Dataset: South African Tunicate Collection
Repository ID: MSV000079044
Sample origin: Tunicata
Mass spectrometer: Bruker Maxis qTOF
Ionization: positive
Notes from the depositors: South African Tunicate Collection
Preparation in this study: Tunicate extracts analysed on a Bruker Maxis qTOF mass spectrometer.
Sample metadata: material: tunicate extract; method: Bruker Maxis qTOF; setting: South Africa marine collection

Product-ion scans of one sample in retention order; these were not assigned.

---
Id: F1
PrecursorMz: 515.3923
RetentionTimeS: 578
productMz: [515.3910,220.1311,265.2536,239.2356,344.1861,230.1149,229.0753,175.1139,510.3559,513.3543,513.4066,266.1404,194.1427,179.8751,399.2518,306.1591,495.4247,504.7374,513.3181,248.1343,184.0728,240.2438,427.3204,171.0965,194.0445,203.1040,202.1272,152.0600,456.3106,457.3407,251.2411,400.2479]
ab: [100,4,3,3,3,3,2,2,2,2,2,2,2,2,2,2,2,2,2,2,2,2,2,1,1,1,1,1,1,1,1,1]

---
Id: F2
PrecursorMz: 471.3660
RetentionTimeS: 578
productMz: [471.3659,251.2383,238.2160,194.0956,249.2280,423.2988,219.0437,245.1902,325.2555,223.2102,257.2436,258.2549,363.1779]
ab: [100,6,5,5,5,5,5,5,5,4,4,4,3]

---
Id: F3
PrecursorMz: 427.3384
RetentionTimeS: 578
productMz: [427.3407,191.1065,149.9724,184.0735,398.8664,425.3044,256.0622,187.0374,407.3212,408.3286,281.2818,368.2663,168.0912,223.1187,409.3358,222.1191,379.3094]
ab: [100,9,8,8,6,6,6,6,5,5,5,5,5,5,5,4,4]

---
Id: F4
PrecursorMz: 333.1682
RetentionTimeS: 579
productMz: [333.1666,303.2315,331.2633,315.2418,107.0867,218.1527,316.2029,165.1358,304.2322,331.1526,259.2027,149.0616]
ab: [100,16,16,7,7,7,6,6,5,5,5,4]

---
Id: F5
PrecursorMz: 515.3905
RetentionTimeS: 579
productMz: [515.3892,257.2473,287.2324,239.2370,265.2526,109.1002,175.1112,508.3440,387.3135,507.8698,460.3967,513.3058,344.1804,487.2633,240.2397,251.2354,513.3532,275.2540]
ab: [100,12,11,9,8,6,5,4,4,4,4,4,3,3,3,3,3,3]

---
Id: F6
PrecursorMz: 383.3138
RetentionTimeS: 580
productMz: [383.3134,381.3074,363.2943,363.3271,270.2203,265.2001,312.2721,162.0984,369.2378,245.1198,381.2755,341.2397,135.0783,151.1471,237.1638,381.2369,313.2099,381.1332,381.1914]
ab: [100,17,16,9,9,8,8,7,7,7,6,6,6,6,6,6,5,5,5]

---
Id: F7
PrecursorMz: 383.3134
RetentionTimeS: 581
productMz: [383.3144,381.3105,363.3089,352.3587,168.0751,223.1483,362.2729,325.2515,105.0747,271.2041]
ab: [100,13,7,6,6,6,5,5,5,4]

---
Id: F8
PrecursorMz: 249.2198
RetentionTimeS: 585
productMz: [249.2227,122.1002,205.1251,164.1483,213.0222,179.0493,108.0992,60.9194,136.0917,193.1907,204.1445,233.2292,125.0958,165.1643,97.0626,111.0808,149.1323,137.1310,193.1232,123.0804]
ab: [100,30,25,24,24,22,22,21,21,21,20,20,19,18,17,16,16,15,14,14]

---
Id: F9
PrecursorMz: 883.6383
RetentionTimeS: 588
productMz: [883.6370,184.0733,866.5795,297.1992,467.3544,483.3116,622.5968,881.6085,337.1165,407.3348]
ab: [100,14,12,8,7,7,7,7,6,6]

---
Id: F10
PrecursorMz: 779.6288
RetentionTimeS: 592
productMz: [184.0740,779.6265,359.2558,185.0775,168.0799,124.9987,186.0793,750.5491,591.5679,593.5640,150.0651,777.6404,336.1875,360.2661,775.5639,385.2384,392.2918,445.3519,131.0948,407.1610,619.4674,500.2666,569.2383,757.3703,752.5452,169.0802,186.1770,333.1717,334.1741,776.6241,597.5076,123.1169,576.5178,366.1339,483.3112,121.1029]
ab: [100,42,16,13,10,10,6,5,4,4,4,4,4,4,4,4,4,4,3,3,3,3,3,3,3,3,3,3,3,3,2,2,2,2,2,2]

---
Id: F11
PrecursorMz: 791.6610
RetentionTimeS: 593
productMz: [184.0737,185.0769,168.0771,791.6687,435.2220,436.2267,184.0348,382.3008,125.0007,209.1706,576.4830,437.3042,167.1045,381.2985,333.1644,789.5146,463.2821,739.5582,789.2380,186.0815,166.0593,272.2532,788.5439,542.3248,321.1789,605.5308,365.3048,437.2201,480.2872]
ab: [100,15,11,9,8,6,4,4,4,4,4,4,3,3,3,3,3,3,3,3,3,3,3,2,2,2,2,2,2]

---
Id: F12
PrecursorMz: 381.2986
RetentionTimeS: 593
productMz: [381.2982,363.3052,195.1189,223.1507,157.0991,109.1025,210.1369,364.3098,196.1276,364.2472,158.1050,153.1163,161.0420,167.1047,343.1396,209.1344,179.0903,184.0665,366.3703,145.1064,183.1142,379.1880,181.0961,197.1315,224.1473]
ab: [100,9,8,7,6,6,3,3,3,3,3,3,3,3,3,3,3,3,2,2,2,2,2,2,2]

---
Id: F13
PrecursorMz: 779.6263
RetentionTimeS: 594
productMz: [184.0740,779.6277,168.0779,185.0747,500.2741,125.0004,777.6598,598.4443,421.3038,359.2567,381.2964,419.3214,777.6186,776.5703,423.3410,750.5530,185.1062,227.1443,185.1360,204.1392,356.2112,582.8569,751.5424,366.1387,411.2777,578.5164,334.1754,382.3008,173.1328,526.3150,360.2573,468.3487,501.2804]
ab: [100,40,17,10,10,6,5,5,4,4,4,4,3,3,3,3,3,3,3,3,3,3,3,2,2,2,2,2,2,2,2,2,2]

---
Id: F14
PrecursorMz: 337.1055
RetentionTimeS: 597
productMz: [337.1069,335.1423,293.1751,147.1196,335.2990,140.1109,188.1516,303.1670,135.1227,279.2704,150.0914,335.1833]
ab: [100,9,8,8,7,7,7,7,6,5,5,5]

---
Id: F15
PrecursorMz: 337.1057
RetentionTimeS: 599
productMz: [337.1063,294.2783,335.1741,143.0734,293.1659,335.2878]
ab: [100,9,9,7,6,6]

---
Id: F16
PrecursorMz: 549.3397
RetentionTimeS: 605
productMz: [549.3384,207.0700,225.0754,179.0706,185.0813,139.0756,184.0718,546.3839,489.3121,183.0637,437.2129,167.0739,321.1285,133.0657,161.0625,546.4923,547.4849,433.2556,197.0809,165.0576,490.3158,377.1917,434.2539,113.0885,195.0955,149.1359,104.1100,253.1442,547.3855,135.0478,359.2727,404.7549,189.0573,492.3379,439.2266,208.0708]
ab: [100,26,26,16,15,14,13,13,13,12,11,11,10,9,9,9,9,8,7,7,7,7,7,6,6,6,6,6,6,6,5,5,5,5,5,5]

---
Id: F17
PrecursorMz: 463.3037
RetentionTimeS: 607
productMz: [463.3033,444.3152,445.3176,141.0563,194.0496,231.1754,351.1823,259.2132,460.3233,97.0738,228.1494,364.8508,286.7029,417.2837,184.0698,446.3314,136.0584,461.1949]
ab: [100,20,7,6,5,5,5,4,4,4,4,4,3,3,3,2,2,2]

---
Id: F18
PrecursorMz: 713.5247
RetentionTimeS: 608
productMz: [184.0737,713.5233,185.0760,337.1076,711.4193,166.0599,392.2993,711.5101,604.3354,210.0432,184.1333,285.0956,332.3069,573.2885,297.2494,334.1785,575.5018,232.1284,581.3527,325.2740,464.2941,577.5471,463.3007,241.1533,399.2576]
ab: [100,38,19,16,10,10,9,9,9,8,7,7,7,7,7,7,7,6,6,6,6,6,6,5,5]

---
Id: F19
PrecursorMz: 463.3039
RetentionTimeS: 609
productMz: [463.3046,444.3184,445.3226,194.0509,162.0761,163.0801,416.2777,446.3190,413.2740,171.0015,271.1927,384.3117,397.2602,460.3507,445.4056,137.0610,461.3892,352.1888,206.0516,207.0550,398.3376]
ab: [100,9,5,5,4,4,4,4,3,3,3,3,3,3,3,3,2,2,2,2,2]

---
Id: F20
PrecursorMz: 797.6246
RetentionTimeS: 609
productMz: [184.0739,797.6293,381.3008,611.5361,793.5839,544.3354,463.2962,613.5353,794.5720,382.2972,510.3479,780.5854,381.3520,185.0747,482.2084,618.5363,104.1071,485.3134,379.3221,125.0024,461.2600,168.0781,612.5346]
ab: [100,22,20,14,12,6,6,6,6,6,5,5,5,5,5,4,4,4,4,4,3,3,3]

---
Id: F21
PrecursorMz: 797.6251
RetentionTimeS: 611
productMz: [184.0743,797.6212,381.3011,611.5422,185.0797,795.5558,447.2856,612.5444,795.6207,794.5816,168.0770,613.5511,778.5220,618.5409,730.0275,150.9585,793.6780,124.9969,652.4337,121.1009,382.3001,187.0874,586.3827,766.5491,545.3135,624.4030,791.5087,500.2657,793.6136,383.2982,333.1656,207.9978,615.4974,793.5516]
ab: [100,22,11,11,8,6,6,6,6,5,5,5,5,5,4,4,4,4,4,4,4,4,4,3,3,3,3,3,3,3,3,3,3,3]

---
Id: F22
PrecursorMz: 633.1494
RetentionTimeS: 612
productMz: [633.1514,293.1706,226.0543,357.0657,184.0708,372.1102,225.0467,248.1268,282.0620,374.0969,223.0660,266.1375,355.0655,461.2651,631.3925,299.0674,570.3745,194.0575,371.1064,373.1129,373.0953,590.3914,449.4051,630.3497,167.0545,447.1239,283.0312,227.0398,301.0630,343.0146,477.3180,298.0768,337.1057,448.1245,445.1198,630.4733]
ab: [100,19,14,14,13,13,13,12,10,10,10,10,10,9,9,8,8,8,8,7,7,7,7,7,7,6,6,6,6,6,6,6,6,6,6,5]

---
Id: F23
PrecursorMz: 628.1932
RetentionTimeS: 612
productMz: [371.1023,355.0699,223.0650,372.1030,285.0106,299.0642,286.0068,374.0943,266.9994,373.0995,225.0438,149.0464,301.0609,445.1168,300.0638,359.0293,224.0644,360.0230,283.0496,281.0520,357.0701,626.4821,207.0332,151.0759,446.1313,341.0081,337.1117,626.4315,625.4498,234.1488,287.0013,361.0287,297.0843,429.0895,545.4026,194.1046]
ab: [100,42,40,33,31,30,22,20,20,19,18,17,17,17,16,15,15,14,13,13,12,12,12,11,11,10,10,10,10,9,9,9,9,9,9,8]

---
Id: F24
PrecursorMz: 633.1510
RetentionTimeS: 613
productMz: [633.1513,372.1040,293.1728,223.0611,373.0992,248.1288,287.0092,356.0771,337.1009,357.0703,266.1376,631.3997,226.0399,617.9198,545.4056,205.1197,492.3318,371.0956,299.0622,152.1138,287.2826,368.7780,135.1137,447.1197,194.0503,285.2133,319.1872,374.0941,490.3393,270.9845,181.0558,225.0408,355.0676,631.2628,491.3239,569.4070]
ab: [100,22,19,16,12,11,11,10,10,8,8,8,8,7,7,7,7,6,6,6,6,6,6,6,6,6,5,5,5,5,4,4,4,4,4,4]

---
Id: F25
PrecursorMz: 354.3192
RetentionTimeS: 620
productMz: [331.3025,354.3209,313.2922,332.3034,352.3501,295.2795,148.0900,315.2991,129.0742,297.7143,289.9655,297.2741,333.2994,97.0475,115.0748,337.1433,113.0804,293.2807,349.3141,351.3266]
ab: [100,51,43,28,16,14,13,12,11,9,9,8,8,6,6,6,5,5,5,5]

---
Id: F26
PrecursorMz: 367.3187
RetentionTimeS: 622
productMz: [367.3181,365.1331,365.3187,184.0733,333.2711,148.1219,323.7492,254.1422]
ab: [100,26,10,9,8,7,7,6]

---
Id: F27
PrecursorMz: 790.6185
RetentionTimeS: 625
productMz: [184.0747,790.6169,104.1075,337.1020,185.0771,474.3533,338.1067,132.1020,788.5941,125.0043,168.0789,479.3206,477.3164,186.0804,478.3192,776.5491,288.1020,778.5942,611.9025,99.0709,336.1862,389.0890,577.5388,776.6218,363.1977,600.3846,533.3428,605.5610,730.4757,787.0539,475.3612,786.5359,651.5355,649.5065,787.5916]
ab: [100,51,19,18,18,14,13,11,10,9,9,8,7,7,7,7,7,7,6,6,6,6,6,5,5,5,5,5,5,5,4,4,4,4,4]

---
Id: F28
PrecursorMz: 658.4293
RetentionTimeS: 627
productMz: [658.4281,292.1588,598.4048,274.1429,246.1486,486.2770,353.2072,599.4177,314.1353,256.1339,193.0915,546.3049,547.3148,414.2729,538.3884,247.1302,223.1397,230.1564,413.2784,426.2646,465.3405,521.4851,374.1517,228.1397,249.1720,333.1414,655.9379,235.0805,151.0387,269.1335,276.1463,603.3732,247.1540,267.2401,275.1435,201.1233]
ab: [100,20,16,15,15,14,13,12,12,12,10,10,10,9,9,9,8,8,8,8,7,7,7,7,7,7,6,6,6,6,6,6,5,5,5,5]

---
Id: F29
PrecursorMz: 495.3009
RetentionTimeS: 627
productMz: [495.2993,184.0786,162.0770,194.0525,493.4254,393.2983,413.2669,492.3199,148.0632]
ab: [100,13,12,11,8,8,6,5,5]

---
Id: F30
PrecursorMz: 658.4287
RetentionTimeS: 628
productMz: [658.4301,292.1557,486.2828,246.1492,247.1365,598.4035,274.1450,546.3068,426.2615,230.1531,219.1369,599.4023,656.3779,374.1517,547.3206,256.1330,229.1468,210.0433,228.1387,96.0860,229.1195,538.3892,314.1354,497.3131,603.3829,222.2345,522.4979,275.1472,177.1280,532.3018,592.1458,600.4189,270.0803,413.2640,649.4170,201.1411]
ab: [100,19,15,14,12,11,10,9,8,8,7,6,6,6,5,5,5,5,4,4,4,4,4,4,4,4,4,4,4,4,4,4,4,4,4,4]

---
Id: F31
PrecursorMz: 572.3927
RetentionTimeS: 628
productMz: [572.3923,202.1217,182.1925,175.1142,317.1758,266.1411,512.3651,230.1214,203.1271,417.7983,570.4496,293.2902,248.1298,343.9727,215.0972,267.1305,185.1133,565.8702,189.0532,223.0981,569.3238,183.1992,414.2730,400.2425,401.2437]
ab: [100,18,13,12,12,11,10,10,8,7,7,7,6,6,6,6,6,6,6,6,5,5,4,4,4]

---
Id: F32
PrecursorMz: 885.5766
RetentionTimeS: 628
productMz: [495.3017,413.2647,496.2993,414.2690,497.3131,885.5706,572.3695,497.2244,416.2388,414.3093,493.3781,548.9903,235.2055,629.3375,299.3221,882.5283,377.2550,184.0753,168.1033,491.3462,415.2729]
ab: [100,61,34,13,9,9,7,7,6,6,6,6,5,5,5,5,5,4,4,4,3]

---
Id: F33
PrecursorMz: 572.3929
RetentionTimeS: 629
productMz: [572.3925,400.2478,248.1264,202.1240,460.2682,401.2557,182.1905,177.0865,413.2613,288.1243,174.1305,289.1227,348.1452,513.3781,512.3639,185.1160,220.1328,269.1556,230.1172,266.1370,119.0509,249.1381,317.1680,552.4991,349.1411,75.1007,250.1317,229.2529,175.1149,192.1402,247.1385,124.1130,461.2658,119.0884,157.0980,147.1201]
ab: [100,14,9,7,7,5,5,4,4,4,4,4,4,4,4,4,3,3,3,3,3,3,3,3,3,3,2,2,2,2,2,2,2,2,2,2]

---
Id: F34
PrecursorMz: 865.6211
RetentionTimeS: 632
productMz: [865.6220,572.3837,184.0745,863.5883,862.6884,486.3546,408.2669,262.0510,862.6260,861.6705,863.5294,692.4016,475.2936]
ab: [100,14,12,9,8,8,7,7,6,6,5,5,5]

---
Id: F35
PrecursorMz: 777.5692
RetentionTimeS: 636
productMz: [777.5694,184.0735,168.0783,591.5742,185.0815,487.3550,124.9985,762.5153,592.5690,589.5587,775.5415,447.2890,328.1806,500.2739,774.6125,359.2566,763.5123,407.3920,129.0456,392.2943,486.4187,591.5248,597.5269,750.5484,774.4418,774.5079,551.5151,575.5403,412.2265]
ab: [100,99,15,12,11,9,9,8,7,7,7,6,6,6,6,5,5,5,5,4,4,4,4,4,4,4,3,3,3]

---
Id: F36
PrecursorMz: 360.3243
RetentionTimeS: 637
productMz: [360.3240,150.0724,267.2701,184.0696,268.3004,358.2835,122.0603,341.3079]
ab: [100,10,7,7,5,5,5,5]

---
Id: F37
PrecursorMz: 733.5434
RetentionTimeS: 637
productMz: [733.5458,184.0747,339.2879,731.5659,558.4876,199.1405,364.2606,365.1407,720.5362,311.2576,163.0750,508.8434,201.0760,207.0713,448.7917,93.0734,144.0983,383.2116,185.1816,702.5527,452.2679,168.0856,480.3123,731.5025,257.2296,369.3275,481.3098,731.3731,419.2489,378.2795,478.3527,589.5440,361.2751,466.2877]
ab: [100,54,19,11,8,8,8,8,8,7,6,6,6,6,6,6,6,6,5,5,5,5,5,5,4,4,4,4,4,4,4,4,4,4]

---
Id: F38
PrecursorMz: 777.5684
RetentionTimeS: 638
productMz: [184.0739,777.5704,168.0791,359.2596,775.6608,591.5726,185.0765,251.1282,596.4943,123.0839,500.2816,621.4776,146.9822,774.6161,341.2953,169.0817,125.0019,639.4816,337.1027,313.2751,750.5344,764.5110,392.3054,596.5303,441.2891,314.2771,775.5825]
ab: [100,80,22,12,11,10,10,9,8,7,7,7,7,7,6,6,6,6,5,5,5,5,5,5,5,5,5]

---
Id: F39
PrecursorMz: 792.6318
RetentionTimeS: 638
productMz: [184.0738,792.6341,611.5372,104.1064,185.0776,132.1003,612.5393,124.9999,168.0834,494.3307,778.5338,790.6119,789.5312,517.8147,152.0377,584.4130,611.4107,166.1316,197.1109,789.6204,361.2685,790.4949,790.8306,789.4386,109.1013,759.5126,173.1394,544.3291,790.4346,186.0750]
ab: [100,52,14,9,7,7,7,7,7,7,6,6,5,5,5,5,5,5,5,4,4,3,3,3,3,3,3,3,3,3]

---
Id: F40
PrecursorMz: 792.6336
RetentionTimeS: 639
productMz: [184.0736,792.6338,611.5360,104.1068,185.0775,125.0004,612.5332,790.6072,168.0845,186.0768,525.3588,110.0321,148.0594,624.8694,132.1006,748.6462,777.5107,605.5668,659.4368,789.4892,790.4962,524.2741,323.2565,607.5436,734.5400,789.6400,178.1057,606.6151,776.5529]
ab: [100,74,18,15,13,10,7,7,6,6,6,5,5,5,5,5,5,4,4,4,4,4,3,3,3,3,3,3,3]
